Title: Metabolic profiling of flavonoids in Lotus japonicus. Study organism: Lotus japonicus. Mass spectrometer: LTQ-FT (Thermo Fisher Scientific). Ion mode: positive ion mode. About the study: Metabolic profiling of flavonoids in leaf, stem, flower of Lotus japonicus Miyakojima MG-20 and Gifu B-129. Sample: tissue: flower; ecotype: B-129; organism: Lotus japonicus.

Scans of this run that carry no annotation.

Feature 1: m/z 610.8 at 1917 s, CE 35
strong (>30%): 303.1 449.0
medium (5-30%): 397.2 448.4
weak (<5%): 195.1 365.3 368.2 398.3 436.2 465.0 577.3 578.4

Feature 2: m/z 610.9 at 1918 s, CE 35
strong (>30%): 448.9
medium (5-30%): 303.1 397.3
weak (<5%): 195.2 368.1 398.3 449.9 465.0 577.4

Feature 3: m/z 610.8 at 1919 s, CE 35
strong (>30%): 303.1 448.4 449.0
medium (5-30%): 397.3 398.3
weak (<5%): 195.1 236.2 365.3 368.3 399.3 436.2 465.1 577.4 578.3

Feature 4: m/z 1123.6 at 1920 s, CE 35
strong (>30%): 1065.7 1066.6
medium (5-30%): 994.5 1067.7 1105.7 1106.7
weak (<5%): 863.4 864.6 881.4 898.6 949.7 995.6 996.7 1037.6 1038.7 1061.8 1062.7 1095.7 1096.7 1107.7

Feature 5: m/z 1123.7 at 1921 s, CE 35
strong (>30%): 1065.7 1066.7
medium (5-30%): 994.6 1067.7 1105.7 1106.7 1107.7
weak (<5%): 863.5 864.5 898.6 899.6 948.6 995.6 996.6 1037.7 1038.7 1039.7 1061.8 1062.7 1095.7 1096.7

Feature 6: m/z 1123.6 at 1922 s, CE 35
strong (>30%): 1065.6 1066.6
medium (5-30%): 994.6 1067.6 1105.6 1106.6 1107.8
weak (<5%): 785.3 863.5 864.5 898.4 995.8 996.8 1037.6 1038.6 1039.6 1061.8 1095.7 1096.7

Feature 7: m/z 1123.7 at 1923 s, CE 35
strong (>30%): 1065.6 1066.7
medium (5-30%): 994.6 995.6 1067.7 1105.6 1106.7
weak (<5%): 863.4 898.7 899.7 949.5 996.7 1037.6 1038.7 1039.7 1095.5 1096.6 1107.8

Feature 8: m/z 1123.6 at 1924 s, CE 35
strong (>30%): 1065.6 1066.6
medium (5-30%): 994.5 1067.6 1105.7 1106.6 1107.7
weak (<5%): 863.4 864.5 898.5 899.6 995.6 996.8 1037.6 1038.7 1061.7 1062.8 1095.7 1096.6

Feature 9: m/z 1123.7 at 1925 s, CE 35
strong (>30%): 1065.7 1066.7
medium (5-30%): 994.6 1067.6 1105.7 1106.7
weak (<5%): 863.6 864.5 948.6 995.6 996.7 1021.8 1037.6 1038.7 1039.5 1061.6 1095.6 1096.7 1107.8

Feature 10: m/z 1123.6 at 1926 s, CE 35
strong (>30%): 1065.7 1066.7
medium (5-30%): 994.6 1067.8 1105.7 1106.7 1107.6
weak (<5%): 863.5 864.6 898.4 948.6 995.6 996.6 1037.7 1038.6 1039.7 1061.7 1095.6 1096.7

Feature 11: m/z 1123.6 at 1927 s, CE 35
strong (>30%): 1065.7 1066.6
medium (5-30%): 994.6 1067.6 1105.7 1106.7
weak (<5%): 863.5 864.5 881.6 898.6 899.6 948.7 995.6 1037.7 1038.7 1061.7 1095.7 1096.7 1107.7

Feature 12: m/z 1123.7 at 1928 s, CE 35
strong (>30%): 1065.6 1066.6
medium (5-30%): 994.7 1067.7 1105.6 1106.6 1107.7
weak (<5%): 863.5 864.5 898.7 948.6 995.7 996.6 1037.6 1038.6 1039.6 1061.8 1095.6 1096.7

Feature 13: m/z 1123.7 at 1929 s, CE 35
strong (>30%): 1065.6 1066.6
medium (5-30%): 994.5 995.5 1067.7 1105.6 1106.7 1107.6
weak (<5%): 863.5 864.4 881.6 898.6 948.8 949.7 996.7 1021.5 1022.7 1037.6 1038.6 1039.6 1048.7 1061.7 1062.8 1095.6 1096.6

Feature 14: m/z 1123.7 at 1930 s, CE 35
strong (>30%): 1065.6 1066.6
medium (5-30%): 994.6 1067.7 1105.7 1106.7
weak (<5%): 863.5 864.6 881.4 898.6 899.5 948.6 995.6 996.6 1037.6 1038.6 1061.6 1062.6 1095.6 1096.6 1107.6

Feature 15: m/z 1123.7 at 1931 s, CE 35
strong (>30%): 1065.6 1066.6
medium (5-30%): 994.5 995.6 1067.6 1105.6 1106.7
weak (<5%): 863.5 864.6 898.5 996.6 1037.6 1038.7 1061.6 1095.5 1096.7 1097.8 1107.8

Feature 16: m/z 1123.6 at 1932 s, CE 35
strong (>30%): 1065.6 1066.7
medium (5-30%): 994.6 1067.6 1105.7 1106.7
weak (<5%): 856.5 863.4 864.4 898.5 899.5 948.7 976.6 995.6 996.7 1037.7 1038.6 1061.6 1095.6 1096.7 1107.7

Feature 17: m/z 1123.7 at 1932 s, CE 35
strong (>30%): 1065.6 1066.7
medium (5-30%): 994.6 1067.7 1105.6 1106.6 1107.8
weak (<5%): 863.5 864.5 898.6 948.7 949.7 995.6 996.6 1037.7 1038.7 1061.7 1095.6 1096.6

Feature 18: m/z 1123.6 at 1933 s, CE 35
strong (>30%): 1065.7 1066.7
medium (5-30%): 994.6 995.6 1067.8 1105.6 1106.7 1107.8
weak (<5%): 863.9 898.7 899.7 948.7 949.7 996.6 1037.6 1038.7 1039.7 1061.7 1095.7 1096.6

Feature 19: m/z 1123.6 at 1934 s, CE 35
strong (>30%): 1065.6 1066.6
medium (5-30%): 994.6 1067.6 1105.6 1106.6 1107.8
weak (<5%): 863.5 864.6 898.6 948.7 995.6 996.5 1037.6 1038.7 1061.8 1062.8 1095.6 1096.6

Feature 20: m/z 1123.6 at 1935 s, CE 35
strong (>30%): 1065.6 1066.6
medium (5-30%): 994.6 1067.6 1105.6 1106.6 1107.7
weak (<5%): 863.6 864.6 898.5 899.5 948.6 949.6 995.6 996.6 1037.7 1038.7 1061.7 1095.7 1096.7

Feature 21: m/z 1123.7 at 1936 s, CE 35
strong (>30%): 1065.6 1066.6
medium (5-30%): 994.6 1067.7 1105.7 1106.6
weak (<5%): 863.5 864.6 881.5 898.6 899.7 995.6 996.6 1037.7 1038.6 1061.7 1095.7 1096.7 1097.8 1107.7

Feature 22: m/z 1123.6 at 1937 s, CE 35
strong (>30%): 1065.6 1066.7
medium (5-30%): 994.6 1067.7 1105.7 1106.7
weak (<5%): 863.6 864.5 898.5 995.6 1037.6 1038.6 1061.6 1095.7 1096.7 1097.7 1107.8

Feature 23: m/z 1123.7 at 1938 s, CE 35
strong (>30%): 1065.6 1066.6
medium (5-30%): 994.6 1067.7 1105.6 1106.6
weak (<5%): 863.4 864.4 881.6 898.7 899.7 948.6 949.8 966.6 976.7 995.6 996.5 1037.6 1038.5 1061.8 1095.6 1096.6 1107.7

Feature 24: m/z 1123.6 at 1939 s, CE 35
strong (>30%): 1065.6 1066.7
medium (5-30%): 994.5 1067.7 1105.6 1106.7
weak (<5%): 863.6 864.6 898.5 948.6 949.5 995.6 996.7 1037.8 1038.7 1061.7 1095.6 1096.5 1097.9 1107.8

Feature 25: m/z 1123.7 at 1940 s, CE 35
strong (>30%): 1065.7 1066.6
medium (5-30%): 994.5 1067.6 1105.6 1106.6 1107.6
weak (<5%): 863.6 864.6 898.6 948.7 995.5 996.7 1037.6 1038.7 1061.6 1062.7 1095.7 1096.6

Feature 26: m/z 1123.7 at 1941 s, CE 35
strong (>30%): 1065.6 1066.6
medium (5-30%): 994.6 1067.7 1105.6 1106.7
weak (<5%): 863.4 864.5 898.6 911.7 948.7 995.6 996.5 1037.6 1038.6 1061.8 1095.7 1096.6 1107.8

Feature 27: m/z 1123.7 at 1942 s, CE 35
strong (>30%): 1065.6 1066.6
medium (5-30%): 994.5 1067.7 1105.7 1106.7 1107.7
weak (<5%): 863.6 864.6 898.5 899.5 948.5 949.6 995.6 996.7 1037.6 1038.7 1061.7 1062.8 1095.6 1096.8

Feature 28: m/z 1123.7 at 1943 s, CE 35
strong (>30%): 1065.6 1066.7
medium (5-30%): 994.6 1067.6 1105.7 1106.7 1107.8
weak (<5%): 863.5 864.4 898.5 995.6 996.5 1037.7 1038.8 1061.6 1062.8 1095.6 1096.8 1097.8

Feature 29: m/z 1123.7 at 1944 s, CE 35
strong (>30%): 1065.6 1066.6
medium (5-30%): 994.6 1067.7 1105.7 1106.7
weak (<5%): 863.6 864.6 898.6 948.5 995.6 996.7 1037.7 1038.6 1039.7 1061.7 1062.6 1095.7 1096.7 1107.8

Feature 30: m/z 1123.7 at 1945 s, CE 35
strong (>30%): 1065.7 1066.6
medium (5-30%): 994.6 1067.6 1105.7 1106.6 1107.7
weak (<5%): 863.4 881.5 898.6 948.6 995.6 996.7 1037.6 1038.7 1061.6 1095.6 1096.7

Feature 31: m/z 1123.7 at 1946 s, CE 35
strong (>30%): 1065.6 1066.6
medium (5-30%): 994.6 1067.6 1105.7 1106.7
weak (<5%): 785.5 863.7 864.6 898.7 899.7 948.6 949.6 995.6 1037.8 1038.7 1061.7 1062.7 1095.6 1096.7 1107.6

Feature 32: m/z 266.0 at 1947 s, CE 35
strong (>30%): 249.1
weak (<5%): 244.2

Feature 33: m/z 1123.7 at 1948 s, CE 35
strong (>30%): 1065.6 1066.6
medium (5-30%): 994.6 1067.7 1105.6 1106.7
weak (<5%): 863.6 864.6 898.6 948.7 995.6 996.6 1037.7 1038.7 1061.6 1062.9 1095.7 1096.7 1107.7

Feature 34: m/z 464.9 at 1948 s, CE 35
strong (>30%): 303.1
weak (<5%): 301.1 304.1

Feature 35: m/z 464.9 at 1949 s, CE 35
strong (>30%): 303.1
weak (<5%): 301.2 304.2

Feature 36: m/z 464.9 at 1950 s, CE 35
strong (>30%): 303.1
weak (<5%): 301.1 304.1

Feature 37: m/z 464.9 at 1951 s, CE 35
strong (>30%): 303.1
weak (<5%): 301.1 304.2

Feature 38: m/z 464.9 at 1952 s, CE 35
strong (>30%): 303.1
weak (<5%): 301.2 304.0

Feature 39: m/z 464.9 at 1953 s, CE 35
strong (>30%): 303.1
weak (<5%): 301.2 304.0

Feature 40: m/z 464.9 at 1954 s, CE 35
strong (>30%): 303.1
weak (<5%): 304.2
